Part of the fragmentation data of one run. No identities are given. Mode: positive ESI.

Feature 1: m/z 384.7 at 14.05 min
69.1:11 71.2:5 81.2:8 83.2:11 95.2:8 97.2:13 109.2:5 111.2:6 114.2:5 135.3:5 303.6:11 321.6:20 338.7:100 339.7:25

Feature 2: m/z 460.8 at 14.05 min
81.2:19 121.2:30 135.3:33 139.2:39 153.3:25 203.3:37 217.4:100 231.4:86 245.4:44 259.4:69 273.5:75 429.7:69 430.8:19 443.8:22

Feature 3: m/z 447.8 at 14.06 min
81.2:8 173.5:14 215.3:57 229.4:100 245.4:29 259.4:25 360.7:29 389.7:15 397.7:18 406.7:100 407.7:17 429.8:23 447.8:10 447.8:19

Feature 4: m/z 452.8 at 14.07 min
71.2:11 85.2:9 89.1:73 130.2:8 133.2:58 151.2:5 177.3:13 195.3:5 239.4:100 240.4:9 285.6:5 435.8:68 436.8:16 452.8:3

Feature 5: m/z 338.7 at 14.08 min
69.1:35 71.2:19 81.2:23 83.2:43 95.2:26 97.2:40 109.2:15 111.2:15 121.2:16 135.3:18 149.3:15 303.6:23 321.6:33 338.7:100

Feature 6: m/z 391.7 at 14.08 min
71.2:23 73.1:5 85.2:15 89.1:100 107.2:8 130.2:12 133.2:51 149.2:7 151.2:8 173.5:20 177.3:12 195.3:59 227.4:5 391.7:24

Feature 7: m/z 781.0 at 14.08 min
173.5:13 173.5:100 182.1:11 223.3:11 245.2:9 299.4:11 355.4:18 356.4:12 357.4:13 359.4:25 474.5:10 512.5:11 553.0:10 721.3:12

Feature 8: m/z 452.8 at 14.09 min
71.2:9 85.2:6 89.1:82 133.2:60 134.2:3 151.2:5 177.3:11 195.3:6 239.4:100 240.4:8 435.8:34 436.8:9

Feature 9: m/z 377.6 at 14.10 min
85.1:17 89.1:38 133.2:19 135.3:19 151.2:13 153.3:12 173.5:15 191.3:35 195.3:39 231.4:25 261.4:100 262.4:12 345.6:51 377.6:27

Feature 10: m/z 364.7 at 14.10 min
71.2:26 85.2:20 89.1:100 90.2:4 107.2:5 130.2:12 133.2:31 151.2:97 152.3:6 285.6:3 347.7:48 348.7:14

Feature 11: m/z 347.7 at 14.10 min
71.2:27 85.2:17 89.1:100 90.2:4 107.2:4 110.2:3 130.2:4 133.2:22 151.2:44 173.5:5 306.6:16 307.6:4

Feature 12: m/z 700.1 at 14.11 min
105.1:1 225.3:2 313.6:2 335.6:2 336.6:2 353.6:2 354.6:1 443.6:7 444.6:1 497.8:17 498.8:5 700.0:1 700.1:2 700.1:100

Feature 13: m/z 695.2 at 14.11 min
95.2:3 97.2:6 125.2:11 171.3:4 173.5:5 189.3:9 203.3:15 227.4:8 259.4:57 260.4:8 313.6:100 314.6:25 497.9:55 498.9:22

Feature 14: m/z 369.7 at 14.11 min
85.2:4 86.1:16 103.2:7 165.3:2 173.5:2 308.6:2 309.6:2 310.6:3 369.6:2 369.7:100 369.7:2 369.7:3 369.8:2 369.8:12

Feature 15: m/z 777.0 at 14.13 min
114.2:24 173.5:22 223.3:28 285.3:41 299.4:71 300.4:17 355.4:100 356.4:30 359.4:49 360.4:15 371.5:63 372.5:17 429.5:33 445.6:23

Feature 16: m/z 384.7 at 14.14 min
69.1:14 71.2:9 81.2:9 83.2:16 95.2:11 97.2:19 111.2:8 121.2:7 135.3:9 149.3:7 303.6:12 321.6:23 338.7:100 339.7:25

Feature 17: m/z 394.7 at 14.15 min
89.1:44 107.2:3 130.2:4 133.2:28 151.2:5 173.5:9 177.3:8 195.3:100 196.3:8 377.7:5

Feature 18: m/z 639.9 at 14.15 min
173.5:21 283.5:13 465.7:8 508.8:8 535.8:23 536.8:11 552.8:32 553.8:10 579.8:13 580.8:9 595.9:9 621.9:14 622.9:8 639.9:100

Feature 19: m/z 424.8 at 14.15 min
89.1:53 133.2:47 151.2:4 177.3:10 195.3:7 239.4:100 240.4:8 343.5:93 361.7:5 384.5:4 393.7:3 407.7:10

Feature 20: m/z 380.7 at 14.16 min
71.2:5 89.1:79 107.2:8 109.2:6 130.2:8 133.2:38 151.2:11 173.5:40 177.3:8 195.3:100 196.3:9 339.7:7 363.7:15 364.7:5

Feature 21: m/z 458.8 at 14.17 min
81.2:30 95.2:35 109.2:35 123.2:20 173.5:22 215.4:42 229.4:31 359.7:26 363.7:30 377.7:23 391.7:37 409.7:100 410.7:30 441.8:21

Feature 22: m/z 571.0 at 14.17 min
89.1:90 90.2:5 133.2:79 134.2:5 173.5:11 177.3:22 221.4:4 283.5:4 327.5:6 371.6:100 372.6:22 535.8:4 554.0:7 571.0:26

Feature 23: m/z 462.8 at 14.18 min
149.3:5 167.3:4 173.5:5 245.4:7 257.4:5 271.5:100 272.5:13 297.6:6 301.5:21 302.5:4 327.6:15

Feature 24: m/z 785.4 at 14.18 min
133.2:12 146.8:16 173.5:12 184.5:10 227.4:19 309.6:100 310.6:22 334.6:13 483.8:16 485.0:11 671.2:14 689.8:12 750.4:12 785.4:13

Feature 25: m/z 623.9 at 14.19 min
173.5:12 459.7:2 503.7:4 535.8:4 536.8:3 545.8:59 546.8:24 564.8:4 573.8:18 574.8:6 591.8:4 605.9:34 606.9:18 623.9:100

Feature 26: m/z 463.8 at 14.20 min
73.1:3 127.2:3 129.5:3 149.3:3 173.5:16 257.4:3 258.4:3 271.5:17 272.5:18 298.6:3 301.5:3 302.5:3 463.8:100 463.8:5

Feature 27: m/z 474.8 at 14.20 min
85.2:7 95.2:25 109.2:12 127.2:9 173.5:23 185.3:74 185.3:100 186.3:12 199.4:8 227.4:8 235.3:15 241.5:15 435.6:11 445.8:7

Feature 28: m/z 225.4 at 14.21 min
99.1:9 100.1:20 100.2:13 114.1:10 117.1:29 118.1:100 140.1:25 141.1:48 144.1:29 155.1:5 162.1:51 173.5:9 185.2:21 225.4:40

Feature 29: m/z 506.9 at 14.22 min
73.1:26 81.2:20 97.2:24 107.2:23 173.5:31 173.5:100 229.4:97 243.4:18 299.5:93 300.5:29 303.5:25 341.6:44 506.9:34 506.9:21

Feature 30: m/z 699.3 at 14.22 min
95.1:9 105.1:13 109.2:20 123.2:12 137.2:9 146.9:7 151.3:6 173.5:8 193.3:6 335.6:100 336.6:27 353.6:56 354.6:18 699.4:16

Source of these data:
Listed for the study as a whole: Synechococcus, environmental samples
Instrument: Orbitrap ID-X
Study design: Interlaboratory comparison of LC-MS analysis of marine dissolved organic matter and algal extracts. Samples include algal extracts (A), a mixture (M), and dilutions/mixtures thereof, with blanks and QC mixes measured in triplicate in positive mode.
Extract: PPL solid-phase extraction
Method: Orbitrap ID-X, positive mode, MS2
Study: DOM Interlab-LCMS 2021 - lab13
Repository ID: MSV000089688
